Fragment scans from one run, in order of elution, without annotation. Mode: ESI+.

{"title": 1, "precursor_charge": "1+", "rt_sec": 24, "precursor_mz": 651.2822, "peakList": [[147.1129, 100], [130.0865, 60], [84.0814, 39], [129.1025, 4]]}

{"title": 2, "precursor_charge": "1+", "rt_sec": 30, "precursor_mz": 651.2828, "peakList": [[147.1131, 100], [130.0867, 58], [84.0815, 38]]}

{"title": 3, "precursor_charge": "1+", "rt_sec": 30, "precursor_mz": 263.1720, "peakList": [[118.0867, 100], [146.0926, 34], [104.1075, 16]]}

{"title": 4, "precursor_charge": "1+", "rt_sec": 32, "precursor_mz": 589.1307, "peakList": [[261.0284, 100], [321.0494, 77], [279.0388, 72], [423.0807, 59], [201.0076, 32], [219.0176, 26], [363.0610, 20], [543.1225, 17], [182.9966, 17], [170.9969, 14]]}

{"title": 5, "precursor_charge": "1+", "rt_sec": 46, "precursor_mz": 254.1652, "peakList": [[254.1624, 100], [195.1132, 97], [194.1292, 16], [153.1002, 10], [167.1179, 8], [121.0847, 7], [237.1353, 5], [120.0812, 5], [137.0796, 4], [236.1772, 3]]}

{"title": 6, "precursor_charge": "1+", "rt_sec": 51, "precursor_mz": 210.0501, "peakList": [[210.0503, 100], [121.0652, 28], [182.0812, 8], [186.9649, 5], [192.1024, 3], [192.0653, 2], [178.0875, 1], [120.0806, 1], [96.0453, 1], [95.0686, 1]]}

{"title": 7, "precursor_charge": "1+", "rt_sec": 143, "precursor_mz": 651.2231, "peakList": [[261.0550, 100], [447.1344, 73], [279.0656, 24], [430.1066, 14], [243.0446, 10], [402.1136, 10], [316.0625, 8], [217.0665, 8], [215.0506, 4], [91.9217, 4]]}

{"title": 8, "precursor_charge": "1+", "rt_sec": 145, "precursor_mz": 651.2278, "peakList": [[261.0550, 100], [447.1345, 83], [279.0658, 28], [430.1096, 19], [402.1146, 15], [243.0452, 11], [217.0654, 9], [316.0614, 9], [249.0618, 8], [386.1155, 5]]}

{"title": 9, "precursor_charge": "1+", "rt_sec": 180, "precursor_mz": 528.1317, "peakList": [[528.1305, 100], [347.0953, 45], [365.1057, 19], [393.0993, 5], [185.0807, 5], [259.0795, 5], [201.0370, 5], [186.0162, 4], [169.0471, 4], [203.0525, 3]]}

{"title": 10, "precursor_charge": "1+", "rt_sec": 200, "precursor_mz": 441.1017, "peakList": [[441.1007, 100], [265.0689, 20], [424.2316, 12], [353.1585, 11], [370.1845, 6], [309.2952, 3], [247.1176, 2], [136.0759, 2], [307.0786, 2], [423.1548, 2]]}

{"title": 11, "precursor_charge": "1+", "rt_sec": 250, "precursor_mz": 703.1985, "peakList": [[162.0551, 100], [190.0501, 37], [208.0607, 21], [109.0289, 9], [334.0916, 6], [316.0817, 6], [270.0769, 5], [298.0716, 5], [127.0393, 4], [352.1023, 3]]}

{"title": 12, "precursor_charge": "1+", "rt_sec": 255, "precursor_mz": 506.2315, "peakList": [[506.2253, 100], [251.0916, 92], [344.1933, 10], [330.1794, 8], [207.0649, 6], [199.0359, 5], [175.0389, 5], [447.1633, 4], [314.1833, 3]]}

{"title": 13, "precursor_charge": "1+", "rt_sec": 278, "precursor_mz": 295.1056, "peakList": [[295.1057, 100], [90.9773, 53], [158.9642, 28], [226.9515, 7], [147.0435, 3], [121.0649, 3], [161.1342, 2], [77.8884, 2]]}

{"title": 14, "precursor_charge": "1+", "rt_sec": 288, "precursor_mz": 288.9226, "peakList": [[90.9773, 100], [220.9348, 35]]}

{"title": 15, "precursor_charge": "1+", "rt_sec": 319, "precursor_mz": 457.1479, "peakList": [[232.0708, 100], [457.1478, 38], [177.0549, 36], [86.0970, 13], [145.0284, 10], [281.1497, 10], [265.1548, 7], [217.0473, 6], [185.1659, 5], [213.1607, 5]]}

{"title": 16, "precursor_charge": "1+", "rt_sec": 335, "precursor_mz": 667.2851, "peakList": [[177.0549, 100], [145.0286, 32], [209.0810, 24], [201.0552, 10], [265.1532, 7], [149.0601, 6], [117.0339, 5], [181.0865, 5], [167.0707, 4], [367.1172, 4]]}

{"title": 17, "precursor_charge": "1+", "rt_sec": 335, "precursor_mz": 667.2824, "peakList": [[177.0549, 100], [145.0286, 31], [209.0813, 25], [149.0598, 10], [201.0549, 9], [265.1558, 7], [355.1167, 6], [181.0865, 5], [117.0340, 5], [167.0701, 4]]}

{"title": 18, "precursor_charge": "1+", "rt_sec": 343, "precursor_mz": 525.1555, "peakList": [[497.1602, 100], [525.1569, 81], [515.1707, 40], [464.1256, 26], [479.1469, 14], [446.1133, 11], [482.1358, 8], [235.0150, 4], [321.1127, 4], [177.0548, 3]]}

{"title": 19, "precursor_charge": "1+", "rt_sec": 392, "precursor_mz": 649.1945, "peakList": [[649.1907, 100], [424.1129, 33], [217.0469, 12], [231.0641, 8], [215.0687, 7], [619.1759, 5], [248.0658, 3], [176.0447, 3], [423.1070, 3], [598.0157, 3]]}

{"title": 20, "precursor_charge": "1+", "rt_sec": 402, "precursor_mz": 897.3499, "peakList": [[463.1846, 100], [897.3411, 53], [287.1370, 22], [242.0787, 16], [106.0264, 7], [137.0697, 6], [256.0960, 5], [243.0885, 4]]}

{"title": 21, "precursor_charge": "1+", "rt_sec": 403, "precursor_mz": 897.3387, "peakList": [[463.1846, 100], [897.3425, 47], [287.1370, 18], [242.0784, 12], [106.0269, 8], [137.0688, 6], [256.0962, 6], [243.0887, 4]]}

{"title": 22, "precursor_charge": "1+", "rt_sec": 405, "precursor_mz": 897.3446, "peakList": [[463.1845, 100], [897.3430, 49], [287.1368, 18], [242.0796, 13], [106.0268, 8], [256.0945, 7], [137.0690, 5]]}

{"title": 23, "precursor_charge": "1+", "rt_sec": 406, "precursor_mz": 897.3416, "peakList": [[463.1844, 100], [897.3420, 47], [287.1366, 15], [242.0791, 14], [106.0269, 6], [137.0690, 6], [256.0949, 6]]}

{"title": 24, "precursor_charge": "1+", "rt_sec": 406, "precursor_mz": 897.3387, "peakList": [[463.1848, 100], [897.3417, 49], [287.1368, 19], [242.0790, 14], [256.0940, 9], [106.0268, 6], [137.0691, 5], [228.0648, 3], [84.0456, 3]]}

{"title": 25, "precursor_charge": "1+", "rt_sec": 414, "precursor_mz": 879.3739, "peakList": [[177.0550, 100], [703.3346, 46], [439.1867, 37], [145.0287, 29], [351.0874, 27], [422.1606, 20], [308.0686, 13], [325.1075, 11], [527.2868, 11], [265.1559, 9]]}

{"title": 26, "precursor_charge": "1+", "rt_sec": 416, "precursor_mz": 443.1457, "peakList": [[443.1459, 100], [269.0748, 11], [148.9259, 6], [269.1123, 6], [339.1921, 6], [217.0820, 5], [379.1823, 3], [164.9204, 3], [271.0887, 3], [423.2222, 3]]}

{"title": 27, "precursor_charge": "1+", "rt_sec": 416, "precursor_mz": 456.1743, "peakList": [[229.0751, 100], [351.1849, 63], [333.1739, 60], [247.0855, 37], [433.1572, 32], [369.1959, 22], [315.1634, 14], [211.0639, 11], [335.1896, 10], [415.1469, 9]]}

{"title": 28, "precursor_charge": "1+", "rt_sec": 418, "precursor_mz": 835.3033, "peakList": [[835.3058, 100], [463.1848, 14], [461.1693, 11], [433.1736, 4], [475.1840, 3], [489.2032, 3], [443.1570, 3], [431.1608, 3], [699.3472, 3], [758.5763, 3]]}

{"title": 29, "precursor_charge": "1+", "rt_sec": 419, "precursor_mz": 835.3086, "peakList": [[835.3054, 100], [463.1858, 15], [461.1685, 13], [86.0973, 4], [569.1270, 3], [487.3387, 3], [91.9256, 3], [421.1660, 3], [438.7615, 3], [431.1609, 3]]}

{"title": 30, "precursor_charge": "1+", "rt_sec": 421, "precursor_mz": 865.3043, "peakList": [[865.3170, 100], [463.1860, 19], [461.1676, 12], [489.1974, 10], [177.0559, 5], [475.1845, 4], [86.0972, 4], [433.1736, 4], [358.8535, 3], [462.1737, 3]]}

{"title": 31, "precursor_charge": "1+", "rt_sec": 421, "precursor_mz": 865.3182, "peakList": [[865.3166, 100], [463.1826, 15], [461.1682, 13], [489.2007, 11], [177.0553, 5], [475.1842, 4], [287.1391, 4], [443.1622, 3], [778.0932, 3], [86.0971, 3]]}

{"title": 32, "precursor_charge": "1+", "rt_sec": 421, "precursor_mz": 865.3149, "peakList": [[865.3175, 100], [463.1832, 15], [461.1696, 14], [489.1993, 7], [475.1869, 5], [433.1757, 5], [197.0225, 4], [443.1591, 4], [309.3805, 4], [177.0549, 4]]}

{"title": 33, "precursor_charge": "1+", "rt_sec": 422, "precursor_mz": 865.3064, "peakList": [[865.3165, 100], [463.1871, 17], [461.1707, 12], [489.2021, 8], [475.1870, 5], [517.1687, 4], [433.1736, 4], [684.3558, 4], [115.0881, 3], [151.0471, 3]]}

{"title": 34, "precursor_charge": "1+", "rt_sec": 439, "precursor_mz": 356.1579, "peakList": [[179.0341, 100], [180.0376, 72], [356.1576, 43], [300.0951, 40], [197.0450, 17], [198.0482, 14], [236.1004, 11], [299.0918, 10], [235.0974, 8]]}

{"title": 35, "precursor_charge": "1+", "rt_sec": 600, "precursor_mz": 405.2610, "peakList": [[405.2610, 100], [345.2401, 14], [263.1285, 10], [328.0142, 5], [207.0652, 5], [219.1017, 4], [219.0026, 2], [399.0140, 2], [193.9657, 1], [183.9592, 1]]}

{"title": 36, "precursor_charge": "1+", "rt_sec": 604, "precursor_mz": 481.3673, "peakList": [[86.0971, 100], [348.3264, 21], [376.3212, 4]]}

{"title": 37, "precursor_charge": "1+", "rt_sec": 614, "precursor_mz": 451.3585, "peakList": [[86.0971, 100], [348.3261, 19], [376.3224, 3]]}

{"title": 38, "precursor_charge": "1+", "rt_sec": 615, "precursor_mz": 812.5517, "peakList": [[184.0736, 100], [86.0971, 13], [552.5355, 13], [125.0003, 6], [794.5339, 6]]}

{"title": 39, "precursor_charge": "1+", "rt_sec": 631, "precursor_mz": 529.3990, "peakList": [[529.3990, 100], [325.2116, 55], [416.3140, 29], [154.0840, 9], [90.9773, 7], [393.1993, 6], [461.1846, 4], [158.9650, 2]]}

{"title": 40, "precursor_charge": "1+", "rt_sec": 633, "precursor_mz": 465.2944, "peakList": [[397.2330, 100], [465.2943, 91], [447.2877, 80], [325.2116, 40], [429.2778, 31]]}

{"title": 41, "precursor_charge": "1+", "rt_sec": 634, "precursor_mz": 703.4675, "peakList": [[703.4766, 100], [184.0736, 54], [335.2196, 16], [391.2454, 9], [86.0971, 6], [226.9521, 3], [125.0005, 2], [158.9648, 2]]}

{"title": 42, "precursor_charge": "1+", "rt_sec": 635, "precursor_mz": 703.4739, "peakList": [[703.4764, 100], [184.0736, 21], [335.2195, 13], [391.2457, 7], [86.0971, 2], [226.9525, 2], [125.0003, 1], [95.0863, 1], [81.0707, 1], [121.1018, 1]]}

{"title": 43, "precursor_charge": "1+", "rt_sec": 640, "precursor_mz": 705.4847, "peakList": [[705.4853, 100], [637.4413, 12], [184.0733, 9], [341.2080, 6], [367.2103, 4], [423.2362, 3], [351.2177, 3], [335.2204, 3], [185.0775, 2], [517.3480, 2]]}

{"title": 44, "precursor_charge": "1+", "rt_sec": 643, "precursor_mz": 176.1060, "peakList": [[135.0793, 100], [134.0715, 45], [176.1060, 41], [94.0531, 14], [82.0532, 7], [108.0687, 5], [93.0453, 4], [95.0610, 4], [153.0897, 4], [136.0746, 3]]}

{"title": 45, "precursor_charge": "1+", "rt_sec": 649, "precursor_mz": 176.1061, "peakList": [[135.0793, 100], [134.0715, 45], [176.1059, 41], [94.0531, 14], [82.0532, 7], [93.0453, 5], [108.0687, 4], [95.0609, 4], [153.0897, 4]]}

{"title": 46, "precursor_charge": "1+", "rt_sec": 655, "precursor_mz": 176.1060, "peakList": [[135.0793, 100], [176.1060, 43], [134.0715, 43], [94.0532, 12], [82.0532, 7], [108.0687, 4], [93.0453, 4], [153.0898, 4], [95.0609, 4]]}

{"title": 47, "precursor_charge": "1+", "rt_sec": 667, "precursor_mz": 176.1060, "peakList": [[135.0792, 100], [176.1059, 43], [134.0715, 42], [94.0531, 12], [82.0532, 6], [93.0453, 4], [108.0687, 4], [153.0898, 4], [95.0609, 4]]}

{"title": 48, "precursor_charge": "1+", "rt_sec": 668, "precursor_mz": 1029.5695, "peakList": [[961.5861, 100], [681.3479, 19], [683.3551, 12], [519.2908, 6], [521.3064, 6], [679.1600, 5], [427.1714, 4], [611.3424, 4], [723.3367, 4], [943.7236, 4]]}

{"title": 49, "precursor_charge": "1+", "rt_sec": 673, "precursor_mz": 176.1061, "peakList": [[135.0793, 100], [134.0715, 44], [176.1059, 41], [94.0531, 14], [82.0532, 6], [108.0687, 4], [93.0453, 4], [153.0898, 4], [95.0609, 3]]}

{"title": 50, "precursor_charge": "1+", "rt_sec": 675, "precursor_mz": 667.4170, "peakList": [[599.4290, 100], [621.4119, 19], [90.9774, 13], [81.0709, 4], [104.9933, 3]]}

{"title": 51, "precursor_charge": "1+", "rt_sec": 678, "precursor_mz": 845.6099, "peakList": [[845.6111, 100], [563.3566, 11], [673.5047, 10], [353.2311, 7], [109.1018, 6], [95.0864, 4], [818.1232, 4], [773.5406, 3], [85.0769, 3], [130.1444, 3]]}

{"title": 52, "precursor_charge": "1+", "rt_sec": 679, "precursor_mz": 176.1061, "peakList": [[135.0793, 100], [134.0716, 44], [176.1060, 40], [94.0532, 14], [82.0532, 7], [93.0454, 5], [108.0687, 4], [95.0610, 4], [153.0898, 3]]}

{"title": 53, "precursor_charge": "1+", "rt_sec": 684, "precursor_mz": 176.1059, "peakList": [[135.0793, 100], [134.0715, 46], [176.1059, 42], [94.0532, 14], [82.0532, 7], [93.0453, 4], [108.0687, 4], [95.0609, 4], [153.0897, 4]]}

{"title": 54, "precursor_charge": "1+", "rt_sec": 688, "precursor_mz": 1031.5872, "peakList": [[963.6028, 100], [683.3604, 31], [521.3088, 12], [405.1358, 6], [85.0290, 6], [421.1320, 5], [365.1111, 3], [347.0973, 3]]}

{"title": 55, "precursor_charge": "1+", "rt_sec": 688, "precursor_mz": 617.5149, "peakList": [[617.5078, 100], [95.0863, 51], [81.0705, 43], [109.1019, 21], [599.5024, 21], [339.2897, 19], [121.1013, 18], [135.1170, 15], [123.1170, 14], [107.0861, 13]]}

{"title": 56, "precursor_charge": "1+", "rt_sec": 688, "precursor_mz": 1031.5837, "peakList": [[963.6021, 100], [683.3614, 27], [521.3059, 11], [97.0291, 5], [405.1342, 4], [347.0959, 4], [95.0862, 4]]}

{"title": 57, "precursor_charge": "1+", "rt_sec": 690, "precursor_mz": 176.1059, "peakList": [[135.0793, 100], [134.0715, 45], [176.1059, 42], [94.0531, 14], [82.0532, 7], [108.0687, 5], [93.0453, 4], [153.0898, 4], [95.0609, 4]]}

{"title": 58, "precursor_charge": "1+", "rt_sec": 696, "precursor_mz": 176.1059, "peakList": [[135.0793, 100], [134.0715, 45], [176.1059, 42], [94.0531, 14], [82.0532, 7], [93.0453, 5], [108.0687, 4], [153.0898, 4], [95.0609, 4]]}

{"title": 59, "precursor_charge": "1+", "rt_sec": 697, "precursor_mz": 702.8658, "peakList": [[226.9518, 100], [158.9643, 51], [90.9773, 43], [362.9260, 16], [294.9399, 6], [430.9148, 5]]}

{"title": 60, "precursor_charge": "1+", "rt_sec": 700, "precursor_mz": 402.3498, "peakList": [[402.3497, 100], [177.0913, 54], [137.0600, 38], [138.0678, 25], [136.0522, 16], [150.0678, 10], [163.0756, 6], [191.1069, 4], [83.0862, 2], [121.0652, 2]]}

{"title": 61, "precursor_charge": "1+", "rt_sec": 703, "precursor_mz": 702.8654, "peakList": [[226.9518, 100], [158.9643, 58], [90.9773, 40], [362.9264, 16], [294.9394, 7], [430.9132, 5]]}

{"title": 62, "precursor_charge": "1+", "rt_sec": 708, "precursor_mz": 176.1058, "peakList": [[135.0793, 100], [134.0715, 46], [176.1059, 42], [94.0531, 14], [82.0532, 6], [93.0453, 5], [108.0687, 4], [95.0609, 4], [153.0898, 4]]}

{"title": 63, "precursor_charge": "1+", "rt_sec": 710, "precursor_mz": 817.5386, "peakList": [[817.5308, 100], [521.3096, 15], [537.3026, 10], [390.2907, 4], [498.4940, 4], [716.3691, 4], [695.3684, 3], [512.9720, 3], [306.6967, 3], [97.1022, 3]]}

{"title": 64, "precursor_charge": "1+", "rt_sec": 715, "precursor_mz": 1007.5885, "peakList": [[939.6038, 100], [683.3633, 18], [659.3600, 12], [497.3086, 5], [226.9510, 5], [421.1349, 5], [777.5499, 5], [405.1371, 4], [85.0291, 4], [562.7021, 4]]}

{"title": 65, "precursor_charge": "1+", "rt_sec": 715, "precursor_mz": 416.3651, "peakList": [[416.3653, 100], [151.0756, 91], [191.1068, 30], [150.0678, 28], [152.0835, 10], [164.0834, 4], [177.0912, 4], [122.0730, 3]]}

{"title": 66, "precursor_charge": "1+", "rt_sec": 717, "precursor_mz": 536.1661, "peakList": [[299.0619, 100], [167.0556, 29], [344.9766, 16], [149.0450, 14], [415.0370, 12], [281.0510, 12], [91.0580, 10], [359.0287, 9], [239.0951, 8], [283.0306, 6]]}

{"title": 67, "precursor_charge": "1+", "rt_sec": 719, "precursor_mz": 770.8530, "peakList": [[226.9518, 100], [158.9643, 52], [90.9773, 34], [362.9265, 22], [430.9141, 10], [294.9398, 6]]}

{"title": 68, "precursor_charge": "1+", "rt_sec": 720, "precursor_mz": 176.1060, "peakList": [[135.0793, 100], [134.0715, 44], [176.1059, 42], [94.0532, 14], [82.0532, 6], [93.0453, 4], [108.0687, 4], [153.0897, 4], [95.0609, 4]]}

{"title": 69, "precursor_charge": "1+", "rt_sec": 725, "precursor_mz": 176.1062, "peakList": [[135.0794, 100], [134.0716, 45], [176.1060, 41], [94.0532, 14], [82.0533, 5], [108.0688, 4], [93.0454, 4], [153.0898, 3], [95.0610, 3]]}

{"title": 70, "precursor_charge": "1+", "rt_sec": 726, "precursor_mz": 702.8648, "peakList": [[226.9518, 100], [158.9644, 50], [90.9773, 36], [362.9266, 19], [294.9394, 6], [430.9142, 4]]}

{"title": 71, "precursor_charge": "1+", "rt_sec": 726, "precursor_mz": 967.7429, "peakList": [[967.7385, 100], [353.2298, 18], [671.4898, 11], [81.0707, 11], [95.0864, 10], [687.4752, 7], [755.2685, 7], [107.0860, 7], [488.6713, 6], [402.1421, 6]]}

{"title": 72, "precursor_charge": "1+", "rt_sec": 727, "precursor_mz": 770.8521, "peakList": [[226.9519, 100], [158.9644, 50], [90.9773, 34], [362.9270, 21], [430.9138, 9], [294.9396, 5]]}

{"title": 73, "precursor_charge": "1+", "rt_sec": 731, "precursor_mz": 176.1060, "peakList": [[135.0793, 100], [134.0716, 45], [176.1059, 40], [94.0532, 15], [82.0532, 6], [108.0688, 4], [93.0453, 4], [153.0898, 4], [95.0610, 3]]}

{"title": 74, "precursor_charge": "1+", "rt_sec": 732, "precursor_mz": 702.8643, "peakList": [[226.9518, 100], [158.9643, 50], [90.9773, 41], [362.9267, 18], [294.9389, 7], [430.9143, 5]]}

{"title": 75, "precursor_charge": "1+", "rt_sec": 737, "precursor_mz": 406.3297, "peakList": [[406.3298, 100], [360.3240, 91], [329.0179, 10], [328.0139, 6], [90.9775, 4]]}

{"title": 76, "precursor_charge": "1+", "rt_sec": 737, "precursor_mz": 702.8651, "peakList": [[226.9518, 100], [158.9643, 54], [90.9773, 39], [362.9266, 21], [294.9384, 6], [430.9152, 4]]}

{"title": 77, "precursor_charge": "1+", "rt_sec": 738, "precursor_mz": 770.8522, "peakList": [[226.9517, 100], [158.9643, 49], [90.9773, 34], [362.9267, 20], [430.9152, 10], [294.9388, 5]]}

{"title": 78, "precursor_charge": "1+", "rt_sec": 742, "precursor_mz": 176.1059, "peakList": [[135.0793, 100], [134.0716, 47], [176.1059, 39], [94.0532, 16], [82.0533, 5], [93.0453, 5], [108.0687, 4], [153.0898, 4], [95.0610, 3]]}

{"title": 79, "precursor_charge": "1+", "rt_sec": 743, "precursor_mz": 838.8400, "peakList": [[226.9518, 100], [158.9644, 40], [90.9773, 26], [362.9272, 22], [430.9145, 17], [294.9392, 6]]}

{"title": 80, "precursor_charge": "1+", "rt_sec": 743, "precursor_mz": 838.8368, "peakList": [[226.9518, 100], [158.9643, 46], [362.9266, 27], [90.9773, 27], [430.9135, 20], [294.9400, 4]]}

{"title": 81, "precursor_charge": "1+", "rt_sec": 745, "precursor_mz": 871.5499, "peakList": [[803.5655, 100], [523.3262, 15], [521.3091, 12], [299.0732, 3]]}

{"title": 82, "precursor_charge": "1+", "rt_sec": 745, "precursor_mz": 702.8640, "peakList": [[226.9517, 100], [158.9643, 51], [90.9773, 41], [362.9264, 20], [294.9386, 6], [430.9138, 6]]}

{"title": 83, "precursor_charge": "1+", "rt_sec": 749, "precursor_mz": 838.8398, "peakList": [[226.9518, 100], [158.9644, 45], [90.9773, 25], [362.9269, 21], [430.9146, 16], [294.9402, 5]]}

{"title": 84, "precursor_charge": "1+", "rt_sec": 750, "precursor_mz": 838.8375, "peakList": [[226.9518, 100], [158.9644, 43], [362.9265, 29], [90.9773, 28], [430.9140, 20], [294.9387, 7]]}

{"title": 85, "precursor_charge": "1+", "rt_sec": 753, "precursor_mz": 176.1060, "peakList": [[135.0793, 100], [134.0716, 43], [176.1059, 40], [94.0532, 13], [82.0533, 5], [108.0687, 4], [93.0453, 4], [153.0898, 4], [95.0609, 3]]}

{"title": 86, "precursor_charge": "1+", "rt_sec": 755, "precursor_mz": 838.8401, "peakList": [[226.9518, 100], [158.9644, 45], [90.9773, 30], [362.9269, 23], [430.9145, 20], [294.9381, 6]]}

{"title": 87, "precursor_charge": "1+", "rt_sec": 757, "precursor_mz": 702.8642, "peakList": [[226.9518, 100], [158.9644, 52], [90.9773, 39], [362.9269, 20], [294.9392, 6], [430.9161, 4]]}

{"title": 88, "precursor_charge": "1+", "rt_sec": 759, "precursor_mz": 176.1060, "peakList": [[135.0794, 100], [134.0716, 45], [176.1060, 39], [94.0532, 15], [82.0533, 5], [93.0454, 4], [108.0687, 4], [153.0898, 3], [95.0610, 3]]}

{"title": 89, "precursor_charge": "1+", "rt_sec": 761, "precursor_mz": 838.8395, "peakList": [[226.9518, 100], [158.9643, 45], [90.9773, 30], [362.9268, 26], [430.9148, 19], [294.9388, 7]]}

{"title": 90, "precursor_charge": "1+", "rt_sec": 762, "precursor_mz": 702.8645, "peakList": [[226.9518, 100], [158.9643, 50], [90.9773, 39], [362.9267, 19], [294.9390, 5], [430.9137, 5]]}

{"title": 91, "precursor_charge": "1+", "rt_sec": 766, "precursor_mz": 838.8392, "peakList": [[226.9518, 100], [158.9643, 46], [90.9772, 26], [362.9267, 26], [430.9138, 18], [294.9392, 6]]}

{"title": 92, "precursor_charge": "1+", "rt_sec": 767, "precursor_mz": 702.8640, "peakList": [[226.9518, 100], [158.9643, 50], [90.9773, 37], [362.9268, 19], [294.9395, 6], [430.9142, 5]]}

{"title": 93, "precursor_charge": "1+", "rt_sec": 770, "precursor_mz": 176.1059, "peakList": [[135.0793, 100], [134.0715, 46], [176.1059, 40], [94.0532, 14], [82.0532, 6], [108.0687, 4], [93.0453, 4], [153.0898, 4], [95.0610, 3]]}

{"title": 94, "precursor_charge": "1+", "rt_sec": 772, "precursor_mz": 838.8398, "peakList": [[226.9518, 100], [158.9644, 47], [90.9773, 29], [362.9268, 24], [430.9144, 19], [294.9391, 6]]}

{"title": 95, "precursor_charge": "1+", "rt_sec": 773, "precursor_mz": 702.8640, "peakList": [[226.9518, 100], [158.9643, 54], [90.9773, 38], [362.9267, 20], [294.9393, 7], [430.9137, 5]]}

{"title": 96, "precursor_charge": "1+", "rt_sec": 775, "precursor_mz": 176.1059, "peakList": [[135.0793, 100], [176.1058, 43], [134.0715, 41], [94.0531, 13], [82.0532, 5], [93.0453, 4], [108.0687, 4], [153.0897, 4]]}

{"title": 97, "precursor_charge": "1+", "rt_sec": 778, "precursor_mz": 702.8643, "peakList": [[226.9518, 100], [158.9644, 56], [90.9773, 43], [362.9267, 20], [294.9395, 5], [430.9144, 5]]}

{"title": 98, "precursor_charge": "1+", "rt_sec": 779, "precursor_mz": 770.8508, "peakList": [[226.9518, 100], [158.9643, 50], [90.9773, 35], [362.9266, 22], [430.9140, 10], [262.2533, 8], [294.9396, 6]]}

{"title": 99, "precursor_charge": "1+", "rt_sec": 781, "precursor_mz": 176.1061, "peakList": [[135.0793, 100], [134.0716, 43], [176.1059, 42], [94.0532, 14], [82.0533, 6], [93.0454, 4], [108.0688, 4], [153.0898, 4], [95.0610, 3]]}

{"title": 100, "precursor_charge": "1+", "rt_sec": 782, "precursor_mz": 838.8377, "peakList": [[226.9518, 100], [158.9643, 45], [90.9772, 28], [362.9267, 24], [430.9141, 19], [294.9396, 7]]}

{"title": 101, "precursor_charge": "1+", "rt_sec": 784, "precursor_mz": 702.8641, "peakList": [[226.9518, 100], [158.9643, 53], [90.9773, 41], [362.9267, 18], [294.9389, 6], [430.9144, 5]]}

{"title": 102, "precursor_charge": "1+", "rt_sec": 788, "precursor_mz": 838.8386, "peakList": [[226.9518, 100], [158.9643, 47], [90.9773, 30], [362.9268, 26], [430.9142, 18], [294.9391, 6]]}

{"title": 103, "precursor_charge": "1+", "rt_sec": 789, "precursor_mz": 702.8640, "peakList": [[226.9518, 100], [158.9643, 50], [90.9773, 39], [362.9265, 19], [294.9393, 6], [430.9144, 5]]}

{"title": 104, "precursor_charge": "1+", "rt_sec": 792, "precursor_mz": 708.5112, "peakList": [[495.2663, 100], [439.2031, 50], [607.3925, 48], [551.3300, 45], [663.4578, 37], [383.1417, 31], [200.9521, 24], [327.0793, 10], [336.9282, 7], [609.3981, 6]]}

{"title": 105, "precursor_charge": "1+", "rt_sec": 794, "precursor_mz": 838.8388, "peakList": [[226.9518, 100], [158.9643, 48], [90.9773, 30], [362.9265, 26], [430.9141, 18], [294.9398, 7]]}

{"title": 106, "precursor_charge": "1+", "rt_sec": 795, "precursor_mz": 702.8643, "peakList": [[226.9518, 100], [158.9644, 51], [90.9773, 40], [362.9267, 18], [294.9393, 6], [430.9145, 5]]}

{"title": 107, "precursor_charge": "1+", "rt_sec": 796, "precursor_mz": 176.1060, "peakList": [[135.0794, 100], [134.0716, 46], [176.1059, 38], [94.0532, 16], [82.0533, 6], [93.0454, 5], [108.0688, 4], [153.0898, 4], [95.0610, 3]]}

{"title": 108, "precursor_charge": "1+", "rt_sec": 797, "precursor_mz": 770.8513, "peakList": [[226.9518, 100], [158.9644, 49], [90.9773, 36], [362.9270, 22], [430.9139, 9], [294.9396, 5]]}

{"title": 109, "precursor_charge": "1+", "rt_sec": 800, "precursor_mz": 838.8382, "peakList": [[226.9518, 100], [158.9643, 48], [90.9773, 29], [362.9269, 26], [430.9138, 19], [294.9389, 5]]}

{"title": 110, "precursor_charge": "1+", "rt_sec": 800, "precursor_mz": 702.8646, "peakList": [[226.9518, 100], [158.9644, 50], [90.9773, 41], [362.9266, 19], [294.9392, 6], [430.9146, 5]]}

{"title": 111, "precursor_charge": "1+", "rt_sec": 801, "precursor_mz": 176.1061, "peakList": [[135.0794, 100], [176.1059, 41], [134.0716, 41], [94.0532, 13], [82.0533, 7], [93.0454, 4], [108.0688, 4], [95.0610, 4], [153.0900, 3], [136.0746, 3]]}

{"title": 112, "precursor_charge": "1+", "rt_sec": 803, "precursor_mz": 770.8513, "peakList": [[226.9518, 100], [158.9643, 54], [90.9773, 35], [362.9266, 21], [430.9141, 10], [294.9393, 5]]}

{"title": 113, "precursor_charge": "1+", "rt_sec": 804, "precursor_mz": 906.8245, "peakList": [[226.9518, 100], [158.9644, 46], [90.9773, 29], [362.9266, 27], [430.9144, 20], [294.9391, 5], [498.8998, 3]]}

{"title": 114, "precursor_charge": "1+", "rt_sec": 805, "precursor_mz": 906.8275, "peakList": [[226.9518, 100], [158.9644, 48], [90.9773, 33], [362.9266, 24], [430.9145, 20], [294.9394, 4], [498.8983, 4]]}

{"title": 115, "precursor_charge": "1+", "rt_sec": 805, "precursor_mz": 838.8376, "peakList": [[226.9519, 100], [158.9644, 43], [90.9773, 30], [362.9268, 26], [430.9146, 17], [294.9395, 6], [498.9027, 3]]}

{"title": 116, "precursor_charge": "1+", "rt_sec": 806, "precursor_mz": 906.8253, "peakList": [[226.9518, 100], [158.9644, 45], [90.9773, 26], [362.9265, 23], [430.9145, 21], [294.9390, 5], [498.9031, 4]]}

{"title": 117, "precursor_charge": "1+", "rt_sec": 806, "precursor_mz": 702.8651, "peakList": [[226.9518, 100], [158.9643, 52], [90.9773, 39], [362.9267, 18], [294.9392, 6], [430.9149, 6]]}

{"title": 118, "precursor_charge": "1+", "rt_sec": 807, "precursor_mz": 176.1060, "peakList": [[135.0794, 100], [134.0716, 48], [176.1059, 40], [94.0532, 15], [108.0688, 5], [82.0533, 5], [93.0454, 4], [109.0401, 3], [153.0898, 3], [95.0610, 3]]}

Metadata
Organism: Mus musculus
MS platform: Q Exactive
This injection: method: C18 reverse phase, positive ESI, Q Exactive; health: healthy; material: feces; extract: methanol-water (4:1)
Title: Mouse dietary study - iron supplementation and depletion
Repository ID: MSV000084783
